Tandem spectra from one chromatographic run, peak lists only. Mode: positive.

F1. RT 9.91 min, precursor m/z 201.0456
(135.007, 74)
(173.106, 92)
(185.099, 91)
(199.063, 60)
(199.131, 100)
(199.189, 100)

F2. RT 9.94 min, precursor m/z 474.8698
(135.006, 84)
(173.083, 47)
(202.993, 44)
(203.024, 47)
(268.966, 38)
(270.977, 100)
(336.928, 40)
(338.948, 37)
(404.908, 68)
(406.945, 66)
(407.001, 46)
(408.210, 34)
(442.258, 59)
(473.350, 91)

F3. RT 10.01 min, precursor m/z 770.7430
(135.010, 30)
(158.963, 27)
(226.954, 100)
(265.969, 26)
(270.969, 24)
(362.924, 33)
(437.875, 28)
(498.897, 24)
(542.945, 38)
(600.184, 25)
(634.874, 33)
(727.542, 26)
(732.860, 31)
(768.074, 27)

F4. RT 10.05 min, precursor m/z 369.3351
(101.063, 25)
(123.942, 25)
(150.980, 29)
(164.028, 29)
(165.989, 29)
(219.128, 30)
(236.907, 25)
(309.040, 26)
(315.857, 27)
(322.326, 28)
(324.323, 100)
(354.068, 26)
(367.150, 35)
(367.230, 26)

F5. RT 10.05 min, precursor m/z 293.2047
(86.902, 15)
(90.991, 18)
(131.112, 18)
(160.041, 17)
(160.136, 100)
(161.148, 39)
(167.966, 15)
(203.061, 15)
(226.965, 24)
(227.958, 15)
(254.731, 19)
(273.218, 15)
(274.218, 21)
(291.236, 18)

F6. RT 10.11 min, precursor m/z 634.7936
(219.092, 27)
(226.954, 85)
(332.727, 28)
(362.927, 92)
(403.020, 28)
(430.911, 100)
(431.919, 34)
(432.933, 29)
(481.497, 25)
(498.901, 49)
(499.915, 39)
(566.887, 36)
(598.377, 25)
(633.118, 23)

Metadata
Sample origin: Homo sapiens
Mass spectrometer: maXis
Material: skin swab
Dataset: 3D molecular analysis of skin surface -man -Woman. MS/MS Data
